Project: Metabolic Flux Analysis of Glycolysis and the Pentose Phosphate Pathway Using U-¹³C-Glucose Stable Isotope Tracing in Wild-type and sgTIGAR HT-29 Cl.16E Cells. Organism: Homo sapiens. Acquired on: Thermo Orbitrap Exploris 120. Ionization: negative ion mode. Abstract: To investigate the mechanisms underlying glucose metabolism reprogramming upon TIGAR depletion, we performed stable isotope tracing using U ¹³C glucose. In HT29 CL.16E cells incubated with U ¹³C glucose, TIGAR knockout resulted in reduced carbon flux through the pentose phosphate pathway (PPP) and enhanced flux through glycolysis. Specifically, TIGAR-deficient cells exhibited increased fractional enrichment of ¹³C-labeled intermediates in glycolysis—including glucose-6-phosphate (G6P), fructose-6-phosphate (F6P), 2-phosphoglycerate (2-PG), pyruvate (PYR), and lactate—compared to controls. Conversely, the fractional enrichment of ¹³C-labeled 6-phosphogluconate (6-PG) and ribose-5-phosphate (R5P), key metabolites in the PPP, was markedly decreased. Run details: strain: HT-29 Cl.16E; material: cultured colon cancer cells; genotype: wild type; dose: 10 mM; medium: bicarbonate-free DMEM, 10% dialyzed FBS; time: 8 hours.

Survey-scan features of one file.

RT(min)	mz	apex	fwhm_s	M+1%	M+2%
2.53	188.0459	2.8e5	5	-	-
2.53	299.1378	2.2e5	3	-	-
2.53	116.9286	5.9e5	17	-	-
2.53	288.0765	3.7e5	5	14	-
2.53	111.0200	3.4e5	5	-	-
2.53	272.0990	3.3e5	5	-	-
2.53	358.0842	5.5e5	4	-	-
2.53	119.9470	2.8e5	8	-	-
2.53	134.0472	2.6e5	26	-	-
2.53	114.0561	2.0e5	12	-	-
2.54	133.0158	2.5e5	2	-	-
2.54	447.1700	2.1e5	4	-	-
2.54	438.1631	2.0e5	5	26	-
2.54	141.0171	1.7e6	2	-	-
2.54	356.1591	7.2e5	3	19	-
2.54	261.0412	4.1e5	4	-	-
2.55	202.0788	6.5e5	6	-	-
2.55	116.0506	4.0e5	4	-	-
2.55	159.0928	4.9e5	3	10	-
2.55	74.0248	1.9e5	11	-	-
2.56	429.1543	4.0e5	3	22	-
2.56	288.0602	6.5e5	4	15	-
2.57	285.0855	8.2e5	4	15	-
2.57	225.0645	6.2e5	4	13	-
2.57	307.0675	3.9e5	4	13	-
2.57	119.9470	2.7e5	1	-	-
2.57	389.0704	1.9e5	3	21	-
2.58	143.9915	2.6e5	9	-	-
2.58	132.0125	1.1e6	2	-	-
2.59	454.1112	3.7e5	5	-	-
2.59	119.9470	2.8e5	1	-	-
2.60	112.0516	3.7e5	2	-	-
2.60	116.9725	1.9e5	3	-	-
2.61	85.0043	3.9e5	9	-	-
2.61	143.9914	3.7e5	1	-	-
2.62	145.0529	5.8e5	2	-	-
2.63	119.9470	3.2e5	1	-	-
2.64	301.0904	8.5e5	4	34	16
2.64	131.0907	6.0e5	9	-	-
2.64	143.9915	4.1e5	5	-	-
2.64	116.9725	2.6e5	2	-	-
2.64	125.0357	2.5e5	2	-	-
2.65	269.0546	1.9e6	4	10	31
2.65	145.0530	1.1e6	2	-	-
2.65	274.0714	7.6e5	3	27	29
2.65	366.0976	4.9e5	2	16	-
2.65	115.0513	3.6e5	3	12	-
2.65	240.1015	2.0e5	3	-	-
2.65	112.9856	1.8e5	6	-	-
2.65	201.0255	1.3e6	18	-	-
2.65	238.0947	1.3e6	3	-	-
2.65	132.0125	1.0e6	2	5	-
2.65	263.0972	6.9e5	5	13	-
2.65	239.0980	4.5e5	3	-	-
2.65	146.0563	3.7e5	3	-	-
2.65	223.0200	3.1e5	9	-	-
2.65	147.0676	2.5e5	2	9	-
2.65	371.1144	1.8e5	2	40	-
2.66	217.1095	1.7e6	4	13	-
2.66	164.0717	4.6e5	21	-	-
2.66	153.0670	4.3e5	3	9	-
2.66	119.9470	3.2e5	2	-	-
2.66	88.0404	2.4e5	57	8	-
2.66	247.1201	2.4e5	4	15	-
2.66	217.0030	1.3e6	20	9	2
2.66	289.1306	8.5e5	2	17	-
2.66	305.0231	4.6e5	8	-	-
2.66	355.1180	1.8e5	2	-	-
2.67	146.9660	1.2e6	1	-	-
2.67	222.0983	1.0e6	4	12	-
2.67	89.0244	3.1e5	37	-	-
2.67	230.1251	2.4e5	4	-	-
2.67	203.0231	2.2e5	13	-	-
2.67	258.0750	5.7e5	4	10	-
2.67	85.0043	3.9e5	6	-	-
2.67	387.0261	2.8e5	9	-	-
2.67	112.0517	3.9e5	5	-	-
2.67	285.0939	2.1e5	4	-	-
2.67	357.0615	2.0e5	5	19	-
2.68	154.9474	1.9e5	8	-	-
2.68	209.1149	1.8e5	2	-	-
2.69	217.0030	1.3e6	8	-	-
2.69	153.9981	2.1e5	4	-	-
2.69	260.0720	2.0e5	4	-	-
2.69	201.0255	1.3e6	7	-	-
2.69	235.9737	3.7e5	56	-	-
2.69	119.9470	2.5e5	2	-	-
2.70	143.9914	3.4e5	1	-	-
2.72	230.0468	4.5e5	1	-	-
2.72	119.9470	2.3e5	1	-	-
2.72	236.9799	2.1e5	4	-	-
2.72	128.0354	5.3e5	4	-	-
2.73	209.1149	1.9e5	4	-	-
2.74	119.9470	2.7e5	2	-	-
2.74	149.0471	2.1e5	2	-	-
2.75	128.0354	6.6e5	3	7	-
2.75	394.0530	2.8e5	4	-	-
2.75	283.1621	2.7e5	4	-	-
2.76	233.0214	1.7e6	4	6	6
2.76	319.0768	1.1e6	3	10	9
2.76	206.0024	4.9e5	4	7	32
2.76	476.0560	2.1e5	4	-	-
2.76	312.0500	1.9e5	4	-	-
2.77	230.0468	1.8e6	4	8	1
2.77	100.0404	2.6e5	4	-	-
2.77	290.0555	1.9e5	4	16	-
2.77	483.0830	1.9e5	3	17	19
2.77	143.9915	2.8e5	2	-	-
2.78	134.8947	3.2e5	7	-	-
2.78	88.0404	4.3e5	2	-	-
2.78	151.0612	2.2e5	4	-	-
2.80	171.9469	5.4e5	1	-	-
2.80	174.9570	3.9e5	7	-	-
2.80	260.0574	3.6e5	2	12	-
2.80	263.0675	2.5e5	2	-	-
2.81	204.0481	1.8e6	1	-	-
2.81	192.0657	1.0e6	1	-	-
2.81	146.0822	2.8e5	1	-	-
2.81	201.0380	1.6e6	1	-	-
2.81	191.0553	6.7e5	1	-	-
2.81	177.0120	3.8e5	3	-	-
2.83	78.9189	1.9e6	1	-	-
2.83	94.0387	4.5e5	5	-	-
2.83	221.0123	4.2e5	4	-	-
2.84	189.0487	1.0e6	5	-	-
2.84	300.0276	6.0e5	2	-	-
2.84	298.0296	5.8e5	2	-	-
2.84	192.0563	4.2e5	4	-	-
2.84	225.0928	2.1e5	2	-	-
2.84	333.1272	1.3e6	4	11	-
2.84	207.0582	1.1e6	5	-	-
2.84	115.0207	7.1e5	5	-	-
2.84	192.0587	6.0e5	5	-	-
2.84	87.0088	5.8e5	5	-	-
2.84	163.8965	2.9e5	4	-	-
2.84	244.0997	2.6e5	2	-	-
2.84	165.8944	2.6e5	4	-	-
2.84	120.0316	2.5e5	19	-	-
2.84	203.0741	2.5e5	2	-	-
2.84	445.1406	2.4e5	4	-	-
2.84	227.0324	2.3e5	4	-	-
2.84	249.9882	2.2e5	4	-	-
2.84	322.0095	2.1e5	2	-	-
2.84	442.1308	2.0e5	4	-	-
2.85	316.1209	1.7e6	2	15	-
2.85	203.0866	1.7e6	3	-	-
2.85	319.1310	1.3e6	3	-	-
2.85	71.0139	7.7e5	4	-	-
2.85	315.1246	4.8e5	2	-	-
2.85	481.1780	2.8e5	2	-	-
2.85	240.0854	2.6e5	4	-	-
2.85	445.1997	2.6e5	2	-	-
2.85	322.0885	2.3e5	4	-	-
2.85	247.0136	2.0e5	8	-	-
2.85	346.0908	1.9e5	3	-	-
2.85	459.1960	1.5e6	2	21	-
2.85	318.0287	1.1e6	3	12	-
2.85	276.0620	8.3e5	3	-	-
2.85	91.0505	7.1e5	4	-	-
2.85	226.0892	7.1e5	2	-	-
2.85	281.0990	4.3e5	3	-	-
2.85	74.0239	4.0e5	5	-	-
2.85	278.0591	3.5e5	3	-	-
2.85	544.1735	3.4e5	2	-	-
2.85	243.9681	3.1e5	5	-	-
2.85	219.1005	3.0e5	3	-	-
2.85	412.1200	2.3e5	4	-	-
2.85	320.0115	2.1e5	2	-	-
2.86	300.1065	7.4e5	4	15	-
2.86	201.0710	6.4e5	3	-	-
2.86	90.0188	4.1e5	4	-	-
2.86	130.0510	2.9e5	5	-	-
2.86	114.0561	2.5e5	35	-	-
2.86	517.1545	2.0e5	2	-	-
2.86	224.0223	6.2e5	4	-	-
2.86	118.0308	4.6e5	5	-	-
2.86	173.9626	3.4e5	6	-	-
2.86	318.1346	3.3e5	3	-	-
2.86	99.9258	2.3e5	5	-	-
2.86	191.0624	2.1e5	3	-	-
2.86	246.9781	3.9e5	6	-	-
2.86	190.0591	3.4e5	4	-	-
2.86	190.0581	2.7e5	5	-	-
2.86	114.0245	2.6e5	4	-	-
2.86	190.0570	2.2e5	4	-	-
2.87	171.0275	6.5e5	5	-	-
2.87	171.0149	2.0e5	5	-	-
2.87	141.0169	1.6e6	1	-	-
2.87	176.9726	2.2e5	5	-	-
2.88	174.0020	6.6e5	7	-	-
2.88	177.0121	4.6e5	5	-	-
2.88	112.0517	3.8e5	11	-	-
2.88	283.0938	2.0e5	7	-	-
2.88	280.0837	4.2e5	7	-	-
2.88	168.9894	3.1e5	20	-	-
2.89	171.0275	6.2e5	4	-	-
2.89	135.0678	3.9e5	4	-	-
2.89	90.0188	2.7e5	1	-	-
2.89	134.0473	2.5e5	17	-	-
2.89	119.9470	3.9e5	9	-	-
2.89	171.0150	2.0e5	4	-	-
2.90	90.0278	1.6e6	2	-	-
2.90	254.0395	2.0e5	3	-	-
2.90	174.0375	5.1e5	7	-	-
2.91	277.0736	5.0e5	8	-	-
2.91	189.0557	1.3e6	2	-	-
2.91	88.0404	4.7e5	4	-	-
2.91	143.9914	3.2e5	3	-	-
2.91	169.0619	2.0e5	4	-	-
2.92	126.9050	1.8e5	1	-	-
2.93	85.0043	4.4e5	10	-	-
2.94	215.0328	9.8e5	3	-	-
2.94	116.9725	2.4e5	4	-	-
2.95	73.0295	3.0e5	3	-	-
2.95	179.0561	1.0e6	6	7	-
2.95	103.0401	2.7e5	3	-	-
2.95	185.0762	2.5e5	7	-	-
2.95	215.0328	1.3e6	4	7	33
2.95	367.1053	9.7e5	4	-	-
2.95	119.9470	4.0e5	6	-	-
2.95	221.0529	3.8e5	6	-	-
2.95	366.1089	2.9e5	4	-	-
2.96	373.1254	5.2e5	5	8	-
2.96	113.0244	2.2e5	6	-	-
2.96	168.9893	2.0e5	3	-	-
2.96	164.0717	3.2e5	19	-	-
2.97	128.0353	2.6e5	2	-	-
2.99	116.9288	3.7e5	2	-	-
2.99	116.9725	2.9e5	3	-	-
3.00	168.9894	2.0e5	4	-	-
3.01	223.0200	2.6e5	25	-	-
3.01	143.9915	5.5e5	7	-	-
3.01	305.0231	4.3e5	10	11	-
3.01	116.9725	3.0e5	2	-	-
3.03	128.0354	2.6e5	3	-	-
3.04	387.0261	2.9e5	10	-	-
3.04	116.0717	1.0e6	1	-	-
3.04	203.0231	1.9e5	9	-	-
3.06	203.0231	1.9e5	5	-	-
3.07	160.0615	2.1e5	4	-	-
3.07	85.0043	3.8e5	11	-	-
3.08	116.9285	4.9e5	3	-	-
3.08	134.0472	2.3e5	12	-	-
3.08	144.0666	1.9e5	2	-	-
3.09	74.0248	3.8e5	6	-	-
3.09	258.0833	3.8e5	4	6	19
3.09	160.0615	3.7e5	2	8	-
3.09	274.0609	2.8e5	5	-	-
3.09	201.0493	5.5e5	6	7	-
3.09	162.0682	3.1e5	2	-	-
3.09	194.9058	2.0e5	9	-	-
3.09	139.9846	4.3e5	3	-	-
3.09	128.0354	3.0e5	6	-	-
3.10	255.1326	9.8e5	4	12	5
3.10	280.0779	2.4e5	5	11	-
3.10	198.0748	1.9e6	5	10	1
3.10	134.8947	3.4e5	3	-	-
3.10	362.0809	3.3e5	6	16	-
3.10	116.9725	3.1e5	4	-	-
3.10	174.0303	3.1e5	5	-	-
3.12	116.9285	4.8e5	1	-	-
3.12	444.0840	2.5e5	7	18	-
3.14	116.9286	4.7e5	2	-	-
3.17	121.9441	1.8e5	19	-	-
3.17	116.9725	3.1e5	5	-	-
3.18	88.0485	3.3e5	2	-	-
3.18	90.0552	1.5e6	2	-	-
3.18	89.0518	9.8e5	2	-	-
3.18	87.0451	6.0e5	2	-	-
3.18	135.0484	3.6e5	2	12	-
3.18	189.0404	1.9e5	2	-	-
3.19	91.0586	1.7e6	2	-	-
3.20	134.8947	5.3e5	5	-	-
3.20	116.0628	4.5e5	1	-	-
3.20	168.9893	2.6e5	6	-	-
3.20	118.0695	5.6e5	1	-	-
3.21	198.0657	1.8e5	1	-	-
3.21	119.0728	7.3e5	1	-	-
3.21	121.9441	1.9e5	15	-	-
3.22	119.9470	6.8e5	8	-	-
3.22	116.9286	6.6e5	10	-	-
3.22	124.9840	6.4e5	1	-	-
3.22	184.0323	6.4e5	1	-	-
3.22	154.9473	5.8e5	1	-	-
3.22	172.9579	3.8e5	1	-	-
3.22	116.9725	3.6e5	7	-	-
3.22	232.9247	3.3e5	1	-	-
3.22	157.0134	2.6e5	1	-	-
3.22	92.9280	1.9e5	8	-	-
3.23	200.0725	1.8e5	2	-	-
3.24	251.1013	2.7e5	5	-	-
3.24	199.0692	1.8e5	4	-	-
3.24	92.0345	1.7e6	7	-	-
3.24	198.0658	4.3e5	2	-	-
3.24	85.0043	3.1e5	3	-	-
3.24	199.0336	2.5e5	6	9	-
3.24	200.0725	2.3e5	4	-	-
3.24	360.0652	2.2e5	6	-	-
3.24	442.0683	1.8e5	6	19	-
3.25	112.0517	3.7e5	6	-	-
3.26	119.0728	1.8e6	3	-	-
3.26	253.1081	1.9e5	5	-	-
3.26	146.9660	1.9e6	1	-	-
3.27	198.0658	4.5e5	3	-	-
3.28	196.0591	1.2e6	6	-	-
3.28	143.9914	4.2e5	3	-	-
3.28	164.0717	2.9e5	2	-	-
3.28	165.0193	2.1e5	3	-	-
3.28	181.0718	7.3e5	1	-	-
3.28	119.0350	5.3e5	2	7	44
3.28	256.0677	2.6e5	5	16	-
3.29	130.0874	1.1e6	4	-	-
3.30	115.0596	7.3e5	1	-	-
3.30	134.8947	3.2e5	5	-	-
3.30	203.0230	2.0e5	6	-	-
3.32	234.9758	3.2e5	14	-	-
3.32	202.0485	8.7e5	1	-	-
3.32	203.0231	2.4e5	8	-	-
3.32	189.0404	1.1e6	2	9	-
3.32	129.0194	2.7e5	2	-	-
3.33	146.0459	3.5e5	4	-	-
3.33	93.0345	3.3e5	1	-	-
3.33	112.0517	3.5e5	8	-	-
3.34	366.0546	5.3e5	6	-	-
3.34	202.0485	1.5e6	2	-	-
3.34	350.1188	3.8e5	3	-	-
3.35	93.0346	6.1e5	3	-	-
3.35	441.0811	3.3e5	3	19	33
3.35	789.2353	2.4e5	2	43	-
3.35	202.0263	2.2e5	14	-	-
3.35	811.2166	1.9e5	2	54	-
3.35	490.0819	1.8e5	4	-	-
3.35	644.1371	1.8e5	2	33	41
3.36	262.0697	1.7e6	5	14	-
3.36	238.0252	1.1e6	4	13	33
3.36	399.0963	1.1e6	3	21	7
3.36	116.9286	7.7e5	6	-	-
3.36	421.0783	7.1e5	3	22	10
3.36	202.0788	5.9e5	3	-	-
3.36	203.0866	4.0e5	3	-	-
3.36	468.1000	3.6e5	2	23	-
3.36	487.1074	3.2e5	4	24	-
3.36	136.0768	2.8e5	2	-	-
3.36	281.0182	2.2e5	3	-	-
3.36	72.0091	2.2e5	2	-	-
3.36	349.1016	2.0e5	2	-	-
3.36	217.9914	1.8e5	2	-	-
3.36	89.0244	1.9e6	2	-	-
3.36	119.0503	8.7e5	4	13	-
3.36	608.1604	5.9e5	3	26	-
3.36	586.1783	5.0e5	2	26	-
3.36	218.0225	3.7e5	4	-	-
3.36	443.0602	2.6e5	4	-	-
3.36	624.1341	2.5e5	2	40	-
3.36	310.0998	1.8e5	5	-	-
3.36	203.0519	1.8e5	5	-	-
3.37	146.0459	1.2e6	3	7	-
3.37	231.0235	8.7e5	3	9	-
3.37	102.0197	6.0e5	3	-	-
3.37	322.0783	1.9e5	4	-	-
3.37	307.1122	1.5e6	7	16	6
3.37	229.1346	8.9e5	7	14	-
3.37	427.0862	4.8e5	4	22	-
3.37	85.0043	4.0e5	9	-	-
3.37	128.0354	3.6e5	9	-	-
3.37	690.1640	2.6e5	3	31	-
3.37	576.1399	2.4e5	4	-	-
3.37	273.1245	2.0e5	4	21	-
3.37	284.0517	9.7e5	6	15	-
3.37	362.1456	3.2e5	3	20	-
3.37	134.0472	2.5e5	17	-	-
3.38	187.0919	2.5e5	2	-	-
3.38	371.1366	1.3e6	2	14	3
3.38	370.1402	3.7e5	2	14	51
3.38	448.0578	3.5e5	6	-	-
3.39	375.1411	4.5e5	2	8	-
3.39	134.8947	2.8e5	4	-	-
3.39	300.0256	1.9e5	6	-	-
3.39	530.0609	1.8e5	3	23	-
3.39	201.0255	1.4e6	14	-	-
3.40	116.0628	5.4e5	2	-	-
3.40	223.0200	2.2e5	3	-	-
3.41	305.0231	3.1e5	3	11	-
3.41	116.9725	3.4e5	2	-	-
3.41	387.0262	2.1e5	3	15	-
3.42	143.9915	3.8e5	2	-	-
3.42	92.9280	2.7e5	2	-	-
3.42	116.0628	4.7e5	2	-	-
3.42	116.9725	3.6e5	2	-	-
3.43	119.9470	1.2e6	2	-	-
3.43	121.9441	3.8e5	2	-	-
3.44	201.8020	4.2e5	2	-	-
3.44	257.8192	2.7e5	1	-	-
3.44	255.8221	2.6e5	1	-	-
3.44	219.8454	2.6e5	2	-	-
3.44	190.8592	2.4e5	1	-	-
3.44	177.9031	1.9e5	1	-	-
3.44	182.9300	1.9e6	1	17	42
3.44	153.8686	1.3e6	1	-	-
3.44	155.8656	8.1e5	1	-	-
